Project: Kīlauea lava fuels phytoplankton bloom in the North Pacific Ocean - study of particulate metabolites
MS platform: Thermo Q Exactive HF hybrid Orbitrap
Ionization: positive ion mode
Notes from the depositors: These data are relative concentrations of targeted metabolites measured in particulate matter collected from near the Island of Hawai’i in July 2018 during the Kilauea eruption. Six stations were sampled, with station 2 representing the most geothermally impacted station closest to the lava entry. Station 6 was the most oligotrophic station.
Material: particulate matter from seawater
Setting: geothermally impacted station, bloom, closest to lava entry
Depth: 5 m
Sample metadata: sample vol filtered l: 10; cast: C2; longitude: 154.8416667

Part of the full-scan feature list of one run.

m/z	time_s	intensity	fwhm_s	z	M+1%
348.7227	322	6.0e4	2	2	35
343.2118	322	5.6e4	3	-	-
696.4380	322	4.7e4	3	-	-
111.5221	323	5.3e4	6	-	-
95.0497	323	5.5e5	1	-	-
393.2191	324	1.1e5	3	2	46
101.9847	324	9.3e4	434	-	-
95.0497	325	5.5e5	3	-	-
149.0234	325	2.8e5	3	-	-
463.2299	325	6.0e4	3	-	-
120.0239	325	2.7e5	36	-	-
151.0916	325	1.2e5	3	-	-
123.0459	325	9.3e4	3	-	-
99.0141	325	4.8e4	3	-	-
156.9907	326	2.0e5	2	-	-
458.7667	326	9.4e4	3	2	50
579.7501	326	6.0e4	2	2	62
764.9022	326	4.1e4	2	-	-
373.2336	326	1.2e5	3	-	-
355.7122	327	4.3e4	2	-	-
157.0860	327	4.0e4	6	-	-
111.0206	327	5.2e5	7	-	-
364.2256	327	8.0e4	2	2	47
281.1749	327	4.8e4	3	-	-
344.2070	328	1.6e5	3	1	21
316.1757	328	2.5e5	3	1	18
146.0601	328	5.3e4	3	-	-
95.0497	328	6.7e5	3	-	-
94.5460	328	1.4e5	4	-	-
111.5220	328	4.4e4	6	-	-
673.4524	328	4.3e4	2	-	-
119.0857	328	4.0e4	5	-	-
188.5635	329	2.2e5	8	-	-
102.0275	329	6.4e4	7	-	-
394.1863	329	4.6e4	2	-	-
188.1645	329	4.0e4	2	-	-
111.5379	329	4.7e4	8	-	-
111.5221	330	4.6e4	2	-	-
111.0206	330	5.3e5	3	-	-
95.0497	331	6.4e5	1	-	-
156.9907	331	2.2e5	6	-	-
379.2491	331	7.8e4	2	-	-
222.5999	332	5.4e4	9	-	-
95.0497	332	6.2e5	3	-	-
320.1528	332	5.5e4	3	-	-
111.0206	333	4.9e5	2	-	-
188.5635	333	1.8e5	2	-	-
94.5466	333	9.7e4	7	-	-
643.4035	333	5.7e4	2	-	-
102.0275	333	5.3e4	2	-	-
585.4003	333	5.1e5	2	1	39
330.1876	333	1.4e5	2	2	41
603.4108	333	9.3e4	2	1	56
567.3897	333	6.2e4	2	-	-
549.3792	333	4.2e4	2	-	-
111.0206	334	4.7e5	1	-	-
94.5463	334	1.2e5	11	-	-
485.3338	334	1.3e5	2	1	20
148.1059	334	5.7e4	5	-	-
156.9907	335	2.1e5	3	-	-
99.0141	335	4.4e4	5	-	-
193.1275	335	5.8e4	4	-	-
386.2652	335	4.2e4	2	-	-
489.2693	335	5.4e4	2	-	-
469.3390	336	5.1e4	5	-	-
156.9907	336	2.1e5	2	-	-
386.2387	336	1.3e5	2	2	24
377.7255	336	5.2e4	2	-	-
111.0206	337	5.3e5	3	-	-
215.1279	337	1.2e5	3	-	-
339.1582	337	7.7e4	3	-	-
537.7849	337	4.8e4	4	-	-
588.3122	338	1.3e5	2	2	53
485.3340	338	8.7e4	3	-	-
111.5219	338	5.1e4	7	-	-
182.1541	339	4.9e4	3	-	-
111.0206	339	5.0e5	2	-	-
149.0234	339	3.2e5	32	-	-
188.5635	339	2.0e5	8	-	-
95.0497	339	5.5e5	3	-	-
156.9907	339	2.3e5	5	-	-
623.4371	339	5.8e4	2	-	-
111.5381	339	5.1e4	12	-	-
532.7730	339	4.4e4	2	-	-
123.0459	340	1.1e5	17	-	-
401.2622	340	5.1e4	3	-	-
526.2878	340	5.5e4	2	-	-
249.0953	340	4.9e4	3	-	-
243.0878	340	4.7e4	3	-	-
280.1579	341	6.5e4	3	-	-
439.2457	341	8.2e4	2	2	47
839.5368	342	1.8e5	2	1	48
453.3439	342	6.1e4	3	-	-
94.5461	342	1.2e5	3	-	-
111.0206	343	5.0e5	8	-	-
94.5464	343	1.1e5	7	-	-
341.1961	344	6.0e4	3	-	-
619.4159	344	4.5e4	2	-	-
299.2205	344	3.9e5	2	2	36
597.4340	344	2.8e5	2	1	33
